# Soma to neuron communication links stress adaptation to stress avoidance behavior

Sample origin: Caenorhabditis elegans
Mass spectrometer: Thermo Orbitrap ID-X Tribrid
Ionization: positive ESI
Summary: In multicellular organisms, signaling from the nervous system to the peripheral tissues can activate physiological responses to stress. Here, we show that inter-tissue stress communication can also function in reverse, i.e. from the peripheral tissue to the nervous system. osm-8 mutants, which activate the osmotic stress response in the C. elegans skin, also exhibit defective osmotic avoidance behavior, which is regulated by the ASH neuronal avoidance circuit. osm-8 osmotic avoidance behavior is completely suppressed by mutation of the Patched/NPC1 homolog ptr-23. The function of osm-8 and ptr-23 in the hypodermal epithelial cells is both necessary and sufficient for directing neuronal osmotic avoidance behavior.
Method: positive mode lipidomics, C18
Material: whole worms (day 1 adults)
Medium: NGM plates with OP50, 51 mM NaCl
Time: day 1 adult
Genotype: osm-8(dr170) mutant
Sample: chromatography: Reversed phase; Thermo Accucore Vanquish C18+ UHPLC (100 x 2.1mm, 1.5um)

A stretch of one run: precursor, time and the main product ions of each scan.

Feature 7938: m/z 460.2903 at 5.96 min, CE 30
88.112 <100%>
97.065 <46%>
101.110 <36%>
102.128 <53%>
119.085 <99%>
153.995 <31%>

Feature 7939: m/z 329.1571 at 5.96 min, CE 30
54.276 <98%>
105.210 <100%>

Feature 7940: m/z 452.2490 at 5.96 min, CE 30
218.133 <81%>
223.769 <72%>
239.149 <100%>
256.248 <89%>
352.359 <87%>

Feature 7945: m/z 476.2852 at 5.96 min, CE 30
59.060 <61%>
88.112 <100%>
169.086 <49%>
221.132 <42%>
295.199 <49%>
347.177 <61%>

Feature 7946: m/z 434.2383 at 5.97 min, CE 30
74.097 <53%>
88.112 <100%>
123.028 <31%>
184.022 <29%>
245.745 <33%>
296.089 <34%>

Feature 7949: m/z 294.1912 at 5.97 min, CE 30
94.091 <100%>
100.978 <91%>
118.602 <86%>
128.403 <83%>

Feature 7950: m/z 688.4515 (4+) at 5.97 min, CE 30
202.108 <39%>
284.186 <22%>
285.184 <20%>
334.729 <34%>
375.769 <24%>
476.318 <24%>
585.379 <21%>
601.400 <21%>
688.458 <100%>
856.894 <22%>

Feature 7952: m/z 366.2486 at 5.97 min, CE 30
50.531 <92%>
73.436 <91%>
125.063 <90%>
125.299 <100%>
244.709 <91%>

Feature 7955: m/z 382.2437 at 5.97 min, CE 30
64.978 <100%>
77.095 <82%>
205.029 <89%>
246.786 <90%>

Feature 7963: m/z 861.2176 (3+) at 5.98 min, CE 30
202.107 <34%>
216.123 <49%>
284.184 <16%>
285.181 <27%>
485.284 <18%>
790.512 <15%>
861.224 <100%>
1143.233 <14%>
1151.721 <15%>
1200.238 <15%>

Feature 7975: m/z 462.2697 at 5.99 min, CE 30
74.096 <39%>
88.112 <100%>
97.065 <73%>
102.128 <70%>
109.031 <33%>
123.081 <50%>
329.774 <37%>

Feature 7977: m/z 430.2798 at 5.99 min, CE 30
68.598 <26%>
88.112 <100%>
104.938 <24%>
123.116 <25%>

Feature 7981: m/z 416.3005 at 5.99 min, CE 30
59.060 <48%>
88.112 <100%>
93.099 <26%>
102.129 <29%>
135.965 <27%>
200.762 <26%>
261.216 <30%>

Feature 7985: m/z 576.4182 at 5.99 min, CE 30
88.112 <100%>
144.874 <7%>
233.180 <6%>
258.101 <8%>
275.780 <6%>
570.524 <6%>

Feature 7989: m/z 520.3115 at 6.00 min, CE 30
59.060 <71%>
88.112 <100%>
96.047 <46%>
102.127 <67%>
433.195 <64%>

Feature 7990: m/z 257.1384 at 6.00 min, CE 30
53.071 <100%>

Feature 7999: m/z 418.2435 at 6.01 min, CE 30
59.060 <61%>
66.481 <33%>
69.748 <30%>
79.061 <29%>
80.510 <33%>
88.112 <100%>

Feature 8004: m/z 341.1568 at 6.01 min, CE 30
108.840 <81%>
110.549 <67%>
118.140 <81%>
136.076 <73%>
145.308 <80%>
209.079 <100%>

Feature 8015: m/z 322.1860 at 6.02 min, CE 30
57.343 <82%>
61.153 <75%>
76.288 <83%>
105.640 <100%>
124.267 <79%>
125.076 <78%>
180.453 <83%>
313.743 <95%>

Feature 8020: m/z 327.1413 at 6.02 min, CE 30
66.883 <36%>
100.112 <100%>
119.972 <30%>
150.172 <36%>
178.835 <34%>
325.151 <38%>

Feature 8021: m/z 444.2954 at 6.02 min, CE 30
56.080 <72%>
57.940 <66%>
88.112 <100%>
102.127 <75%>

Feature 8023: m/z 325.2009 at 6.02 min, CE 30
54.855 <86%>
59.850 <90%>
74.839 <78%>
133.199 <100%>
220.687 <82%>
245.174 <81%>

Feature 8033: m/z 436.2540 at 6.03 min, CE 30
71.085 <27%>
134.048 <18%>
149.023 <100%>
167.034 <47%>
193.804 <14%>
242.248 <15%>

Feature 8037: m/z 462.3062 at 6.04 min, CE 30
59.060 <54%>
88.112 <100%>
102.128 <57%>
175.033 <27%>
190.995 <29%>
270.710 <26%>
329.931 <32%>

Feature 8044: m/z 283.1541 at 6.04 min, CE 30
54.770 <70%>
62.209 <70%>
66.734 <72%>
104.992 <100%>
150.071 <73%>

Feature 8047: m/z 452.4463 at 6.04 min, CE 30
68.051 <22%>
114.949 <23%>
133.086 <24%>
239.149 <28%>
261.221 <21%>
312.328 <31%>
352.359 <36%>
392.021 <24%>
452.446 <100%>

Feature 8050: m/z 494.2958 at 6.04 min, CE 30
59.211 <99%>
78.159 <97%>
79.444 <100%>
158.163 <95%>

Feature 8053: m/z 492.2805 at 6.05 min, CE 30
58.069 <29%>
59.060 <47%>
74.097 <36%>
88.112 <60%>
102.128 <100%>
156.839 <30%>
180.027 <32%>
237.932 <37%>
362.888 <33%>

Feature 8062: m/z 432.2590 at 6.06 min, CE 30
60.020 <16%>
88.112 <100%>
102.128 <14%>

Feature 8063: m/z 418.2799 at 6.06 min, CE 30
59.060 <54%>
74.096 <43%>
88.112 <100%>
174.034 <34%>
257.031 <36%>
309.045 <30%>
